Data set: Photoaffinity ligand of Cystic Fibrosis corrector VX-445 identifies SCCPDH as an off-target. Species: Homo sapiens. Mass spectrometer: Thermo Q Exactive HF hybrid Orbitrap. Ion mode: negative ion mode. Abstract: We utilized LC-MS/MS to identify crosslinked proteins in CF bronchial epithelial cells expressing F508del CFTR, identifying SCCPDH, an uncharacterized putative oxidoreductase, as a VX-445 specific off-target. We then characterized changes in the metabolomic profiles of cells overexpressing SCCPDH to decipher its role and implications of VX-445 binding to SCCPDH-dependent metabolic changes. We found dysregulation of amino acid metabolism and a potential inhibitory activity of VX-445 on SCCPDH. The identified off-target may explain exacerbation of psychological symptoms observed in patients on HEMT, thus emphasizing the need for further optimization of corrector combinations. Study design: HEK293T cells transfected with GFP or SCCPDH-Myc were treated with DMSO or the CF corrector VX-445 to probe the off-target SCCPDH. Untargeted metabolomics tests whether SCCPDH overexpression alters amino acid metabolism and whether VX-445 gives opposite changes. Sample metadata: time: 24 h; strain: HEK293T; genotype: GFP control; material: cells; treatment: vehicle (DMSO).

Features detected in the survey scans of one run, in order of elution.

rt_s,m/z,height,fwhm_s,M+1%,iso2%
318,230.007,1.0e5,3,-,-
318,397.930,4.2e4,3,-,-
318,208.072,2.5e4,7,-,-
318,481.891,4.1e4,3,-,-
319,565.853,3.6e4,2,-,-
319,649.815,2.4e4,3,-,-
319,700.716,2.8e4,3,-,-
320,784.678,2.5e4,3,-,-
321,877.626,2.7e4,4,-,-
321,129.962,2.2e5,1,-,-
321,130.963,9.3e4,2,-,-
322,106.040,3.3e4,1,-,-
323,928.095,5.7e4,7,-,-
323,971.075,4.1e4,7,79,-
323,760.172,4.1e4,6,-,-
323,635.730,3.5e4,5,-,-
323,131.960,3.4e4,6,-,-
323,885.613,2.4e5,8,-,-
323,1011.555,1.1e5,8,-,-
323,929.592,9.1e4,6,35,-
323,971.573,9.0e4,7,-,-
323,1013.056,3.8e4,5,-,-
323,717.192,2.9e4,4,-,-
324,636.724,8.2e4,5,-,-
324,887.114,5.4e4,4,-,-
324,551.768,4.8e4,5,-,-
324,675.709,4.8e4,4,-,-
324,885.116,4.2e4,4,-,-
324,888.610,8.2e4,7,24,22
324,759.173,3.0e4,7,-,-
324,968.575,2.1e5,7,84,-
324,842.633,1.7e5,7,-,-
324,927.594,1.7e5,8,-,-
324,926.594,1.2e5,7,-,-
324,1012.554,1.0e5,7,-,-
324,468.801,8.9e4,5,-,-
324,846.132,2.8e4,6,-,-
325,801.652,2.5e5,8,-,-
325,970.573,2.4e5,8,-,-
325,843.632,2.4e5,8,67,-
325,384.840,8.9e4,5,-,-
325,804.649,8.7e4,7,-,-
325,720.687,8.2e4,7,-,-
325,972.572,8.2e4,7,16,20
325,802.153,6.4e4,7,-,-
325,970.076,5.2e4,7,-,-
325,761.171,3.7e4,4,-,-
325,676.708,3.2e4,4,-,-
325,1011.057,2.6e4,7,-,-
325,759.670,1.9e5,8,69,-
325,214.919,1.8e5,6,6,-
325,552.762,9.5e4,5,13,-
325,1010.556,8.6e4,7,-,-
325,298.886,4.7e4,4,-,-
325,383.845,4.7e4,4,33,-
325,213.924,4.1e4,4,-,-
325,718.191,2.9e4,7,71,-
325,887.612,9.1e4,7,-,-
325,300.878,4.7e4,5,-,-
325,801.154,4.4e4,8,-,-
325,1012.057,4.0e4,6,-,-
325,930.094,3.4e4,3,-,-
325,928.593,1.4e5,8,-,-
325,844.134,6.8e4,7,74,-
325,969.077,3.1e4,6,-,-
325,888.113,2.6e4,6,-,-
326,886.115,5.8e4,7,-,-
326,1013.554,5.3e4,8,48,-
326,843.135,4.5e4,6,-,-
326,927.096,4.2e4,7,-,-
326,758.671,1.5e5,8,-,-
326,846.630,2.5e4,8,-,-
326,761.669,5.4e4,8,-,-
326,674.709,4.0e4,7,-,-
326,803.152,3.8e4,8,-,-
326,929.095,4.5e4,6,-,-
327,112.985,1.6e5,3,-,-
327,148.043,1.2e5,1,-,-
328,835.646,2.6e4,3,70,31
329,793.664,2.7e4,4,68,-
329,919.607,2.6e4,6,-,-
330,232.005,1.0e5,5,9,8
330,784.678,3.0e4,3,-,-
330,567.851,2.6e4,3,-,-
330,483.889,2.5e4,5,-,-
331,616.754,3.8e4,5,-,-
331,700.716,3.2e4,4,-,-
331,399.928,2.8e4,4,-,-
331,532.793,5.7e4,4,-,-
331,448.831,5.7e4,5,-,-
332,289.102,9.0e4,4,16,-
332,208.072,2.4e4,8,-,-
332,364.869,7.2e4,6,-,-
332,333.091,3.6e4,4,18,-
332,130.957,7.3e4,3,-,-
332,216.031,3.7e4,5,-,-
333,280.908,5.6e4,6,-,-
333,152.986,4.6e4,4,-,-
333,328.107,2.9e4,4,-,-
333,196.946,2.9e4,6,-,-
333,516.818,2.3e4,4,-,-
333,432.857,2.3e4,3,-,-
334,264.934,2.6e4,4,-,-
334,348.896,2.5e4,4,-,-
334,167.020,9.1e4,3,5,-
334,174.955,2.5e4,7,-,-
335,157.011,2.4e4,4,-,-
335,161.045,2.8e4,5,-,-
336,269.088,1.1e5,2,-,-
336,119.034,2.9e4,5,-,-
336,128.034,5.7e4,7,-,-
336,341.039,2.4e4,3,-,-
337,469.283,2.6e4,3,-,-
337,217.082,2.5e5,4,9,-
337,173.056,5.8e4,4,-,-
337,105.019,5.6e4,4,-,-
337,187.108,4.5e4,4,-,-
337,187.072,1.6e5,4,7,-
337,203.067,6.7e4,4,-,-
338,555.483,7.8e4,3,22,-
338,88.040,2.7e4,4,-,-
338,132.029,1.6e5,4,5,-
338,206.103,1.3e5,4,-,-
338,275.089,6.2e4,4,-,-
338,147.029,4.4e4,5,-,-
338,378.098,4.3e4,5,-,-
338,197.149,3.1e4,4,-,-
338,216.163,1.9e5,4,12,-
338,285.073,1.8e5,4,-,-
338,175.035,1.7e5,4,7,5
338,385.321,7.8e4,4,18,-
338,473.245,6.2e4,4,19,-
338,146.081,5.1e4,4,-,-
338,129.018,2.3e4,4,-,-
338,173.008,5.2e4,3,-,-
338,259.130,3.7e4,4,-,-
338,214.153,2.5e4,4,-,-
339,243.062,4.6e4,4,-,-
339,185.006,4.3e4,5,-,-
339,220.987,3.8e4,4,-,-
339,94.981,2.6e4,3,-,-
339,101.024,4.5e4,5,-,-
339,154.965,4.4e4,3,-,-
339,138.970,4.0e4,3,-,-
339,289.068,2.7e4,5,-,-
339,96.960,2.6e4,4,-,-
339,302.099,1.7e5,4,12,-
339,106.040,1.1e5,1,-,-
339,92.996,8.4e4,22,-,-
339,217.012,3.8e4,5,-,-
339,235.003,3.8e4,5,-,-
339,176.997,3.2e4,25,-,-
339,283.147,2.3e4,6,-,-
339,191.019,2.4e4,3,-,-
340,490.224,6.1e4,3,23,-
340,356.999,2.5e4,52,-,-
340,302.052,2.3e5,4,12,-
340,240.051,3.4e4,4,-,-
340,267.010,2.4e4,6,-,-
340,325.065,3.1e4,7,-,-
340,187.941,2.5e4,5,-,-
340,110.024,2.4e4,4,-,-
341,202.997,1.5e5,4,-,-
341,231.931,1.1e5,5,-,-
341,82.954,4.2e4,3,-,-
341,188.981,8.1e4,3,-,-
341,96.969,5.3e4,21,-,-
341,405.016,2.8e4,29,-,-
341,136.862,2.7e4,2,-,-
341,146.987,2.6e4,22,-,-
342,358.018,3.5e4,5,-,-
342,134.865,4.5e4,17,-,-
342,218.988,2.3e4,34,-,-
342,342.044,9.9e4,6,14,-
343,136.862,3.3e4,14,-,-
343,134.864,6.6e4,16,-,-
343,132.867,1.2e5,17,-,-
344,146.938,3.1e4,18,-,-
345,215.032,2.2e5,16,8,-
345,71.014,3.9e4,13,-,-
345,242.052,3.5e4,16,-,-
345,293.049,3.3e4,18,-,-
345,161.045,3.1e4,19,-,-
346,179.055,2.4e5,19,6,-
346,225.061,7.6e4,19,-,-
346,190.928,5.0e4,16,-,-
347,289.102,3.5e4,6,23,-
347,217.029,7.5e4,16,-,-
347,269.088,6.8e4,12,-,-
348,174.955,4.5e4,14,-,-
351,102.956,3.2e4,12,-,-
352,323.013,3.6e4,28,-,-
352,170.987,3.6e4,27,-,-
352,355.020,2.9e4,30,-,-
353,373.010,3.3e4,32,-,-
353,351.008,2.5e4,31,-,-
353,116.928,7.6e4,18,-,-
353,84.009,2.3e4,22,-,-
354,259.001,3.8e4,28,-,-
354,226.994,3.0e4,27,-,-
354,241.010,3.5e4,25,-,-
354,273.017,2.6e4,27,-,-
354,146.965,3.8e4,9,-,-
355,209.004,2.7e4,27,-,-
355,300.025,2.7e4,4,-,-
355,399.096,4.7e4,3,22,-
355,144.991,3.9e4,22,-,-
355,264.028,3.8e4,5,-,-
356,265.044,3.9e4,4,-,-
356,238.025,4.1e4,4,-,-
356,94.995,3.9e4,28,-,-
356,130.992,3.2e4,27,-,-
356,360.130,6.0e4,4,19,-
356,291.007,3.8e4,30,-,-
356,152.996,2.7e4,26,-,-
356,586.179,2.4e4,3,-,-
357,451.110,4.0e4,4,25,-
357,405.104,3.6e4,4,17,-
357,519.097,4.1e4,3,20,-
357,172.957,3.3e4,5,-,-
357,316.041,1.4e5,6,14,-
357,308.998,3.0e4,30,-,-
357,655.073,2.9e4,2,-,-
357,587.085,2.8e4,3,-,-
358,129.975,4.0e4,5,-,-
358,157.011,3.8e4,3,-,-
358,384.029,1.3e5,3,16,-
358,452.016,1.0e5,3,22,-
358,328.084,2.7e4,5,-,-
358,406.011,2.6e4,3,44,-
358,116.071,1.6e5,11,-,-
358,192.109,1.1e5,6,-,-
358,184.058,9.0e4,4,7,-
358,520.004,7.5e4,3,-,-
358,456.009,2.3e4,3,-,-
359,396.071,2.5e4,6,-,-
359,124.121,2.1e5,10,-,-
359,587.992,6.6e4,3,20,-
359,655.980,5.6e4,3,20,-
359,532.046,3.0e4,4,-,-
359,723.967,5.3e4,3,17,-
359,600.035,3.6e4,4,-,-
359,464.059,3.0e4,4,-,-
359,791.955,2.4e4,3,-,-
359,659.972,2.4e4,4,-,-
359,736.010,3.0e4,4,-,-
359,803.998,2.8e4,4,-,-
359,591.984,2.6e4,4,-,-
360,668.022,3.7e4,4,-,-
360,730.442,3.5e4,4,-,-
361,794.404,2.8e4,3,-,-
361,760.410,2.6e4,4,-,-
361,896.386,2.5e4,3,-,-
361,866.417,3.7e4,3,-,-
361,832.424,3.6e4,3,-,-
361,726.417,3.1e4,3,-,-
361,968.398,2.8e4,3,-,-
361,692.423,2.6e4,2,-,-
361,764.436,3.5e4,3,-,-
361,900.411,3.3e4,3,-,-
361,862.391,2.7e4,3,-,-
361,696.448,2.5e4,3,-,-
361,934.405,2.6e4,3,31,-
362,828.397,2.5e4,5,-,-
362,798.430,3.7e4,4,-,-
362,124.121,1.7e5,3,-,-
363,114.989,1.4e5,4,-,-
363,622.892,1.0e5,11,-,-
364,963.867,3.4e4,8,-,-
364,623.394,3.1e4,7,-,-
364,929.840,4.4e4,6,-,-
365,1042.149,3.9e4,6,-,-
365,861.886,4.5e4,7,-,-
365,759.904,3.4e4,7,-,-
365,963.900,2.8e4,8,-,-
365,1036.328,2.5e4,3,-,-
366,962.830,1.4e5,9,-,-
366,929.372,8.3e4,9,24,-
366,861.852,5.1e4,10,-,-
366,997.326,4.5e4,6,-,-
366,793.898,3.8e4,7,-,-
366,1042.507,3.1e4,4,-,-
366,951.499,2.9e4,8,-,-
366,1019.486,4.4e4,5,-,-
366,906.174,2.3e4,6,-,-
366,726.878,2.3e4,11,-,-
366,895.345,6.0e4,10,-,-
366,1042.482,3.3e4,4,-,-
366,1030.818,9.8e4,10,19,-
366,1031.319,3.5e4,6,-,-
367,928.837,2.3e5,10,-,-
367,894.843,1.9e5,10,-,-
367,114.989,1.8e5,4,-,-
367,691.415,6.7e4,10,-,-
367,997.861,4.0e4,5,-,-
367,114.055,1.2e5,5,-,-
367,589.968,7.9e4,8,-,-
367,725.376,7.5e4,11,128,-
367,996.824,1.9e5,9,18,-
367,191.994,1.9e5,12,-,-
367,827.358,8.4e4,9,-,-
367,657.388,5.2e4,7,-,-
367,974.162,4.6e4,3,-,-
367,929.874,3.6e4,4,-,-
367,691.882,3.5e4,6,-,-
367,951.833,2.5e4,5,-,-
367,895.378,1.1e5,9,-,-
367,997.359,8.2e4,8,-,-
367,657.956,7.8e4,9,-,-
367,929.339,4.7e4,10,-,-
367,827.892,4.1e4,5,-,-
367,895.845,4.0e4,3,-,-
368,793.364,8.2e4,10,71,-
368,974.519,3.0e4,4,-,-
368,690.880,2.5e5,11,-,-
368,793.396,1.4e5,9,18,-
368,691.381,9.0e4,9,-,-
368,963.365,8.6e4,9,-,-
368,657.421,4.7e4,3,-,-
368,696.391,3.6e4,6,-,-
368,250.031,2.8e4,6,-,-
368,827.391,1.2e5,9,-,-
368,861.384,9.9e4,9,-,-
368,327.970,9.6e4,12,-,-
368,182.043,8.7e4,7,-,-
368,657.889,7.8e4,11,37,-
368,861.351,7.5e4,10,-,-
368,453.993,6.3e4,7,-,-
368,963.332,5.4e4,7,16,-
368,386.006,5.1e4,7,-,-
368,521.981,4.8e4,8,-,-
368,963.833,2.7e4,5,-,-
368,114.055,1.3e5,1,-,-
368,861.919,7.2e4,9,19,-
368,1031.353,5.6e4,8,-,-
368,250.964,4.7e4,6,-,-
368,895.880,4.5e4,4,-,-
368,318.018,3.4e4,6,-,-
368,339.008,2.7e4,95,-,-
369,759.370,8.1e4,8,56,-
369,997.894,4.2e4,5,-,-
369,1036.864,3.0e4,6,-,-
369,725.911,3.5e4,3,46,-
369,691.917,2.8e4,8,-,-
369,1019.845,2.7e4,3,-,-
369,1031.888,2.6e4,8,-,-
369,793.932,9.5e4,9,19,-
369,725.944,8.2e4,9,21,-
369,895.913,5.4e4,2,-,-
369,1031.855,3.4e4,6,-,-
369,827.926,2.8e4,7,-,-
370,759.403,1.2e5,9,-,-
370,832.366,4.8e4,8,-,-
370,934.347,4.2e4,7,-,-
370,968.876,2.7e4,6,-,-
370,1002.334,2.6e4,8,-,-
370,964.368,2.4e4,5,-,-
370,725.409,9.2e4,9,-,-
370,259.982,5.7e4,11,-,-
370,798.908,3.7e4,3,-,-
370,866.896,3.3e4,3,-,-
371,114.055,1.4e5,2,-,-
371,929.906,5.2e4,10,-,-
371,939.859,2.6e4,5,-,-
371,759.938,2.4e4,4,-,-
371,900.354,4.6e4,9,-,-
371,968.341,3.8e4,7,-,-
371,1002.870,2.4e4,7,-,-
371,866.360,4.2e4,8,33,-
371,900.889,3.2e4,5,-,-
371,764.914,2.3e4,3,-,-
371,112.988,6.5e4,4,-,-
371,107.025,5.4e4,101,-,-
372,832.902,3.5e4,6,-,-
372,798.372,6.4e4,9,-,-
372,764.379,5.2e4,6,-,-
372,730.385,5.1e4,4,-,-
372,125.010,3.3e4,11,-,-
372,871.871,3.1e4,5,-,-
372,934.883,2.3e4,5,-,-
372,126.002,7.1e4,11,-,-
373,599.920,7.9e4,6,11,-
373,667.908,7.0e4,6,14,-
373,735.896,5.6e4,5,-,-
373,803.883,5.0e4,4,-,-
373,215.159,1.8e5,6,-,-
373,395.957,8.9e4,11,7,-
373,79.957,3.5e4,12,-,-
373,463.944,9.1e4,7,11,-
373,152.119,6.3e4,6,-,-
373,623.085,2.5e4,4,-,-
374,531.932,8.4e4,8,-,-
374,691.073,2.5e4,4,-,-
374,179.055,1.2e5,2,-,-
374,487.110,3.3e4,4,-,-
374,555.097,3.7e4,4,-,-
375,419.122,2.9e4,6,-,-
376,163.060,3.4e4,8,-,-
376,208.072,2.5e4,13,-,-
377,228.080,2.9e4,7,-,-
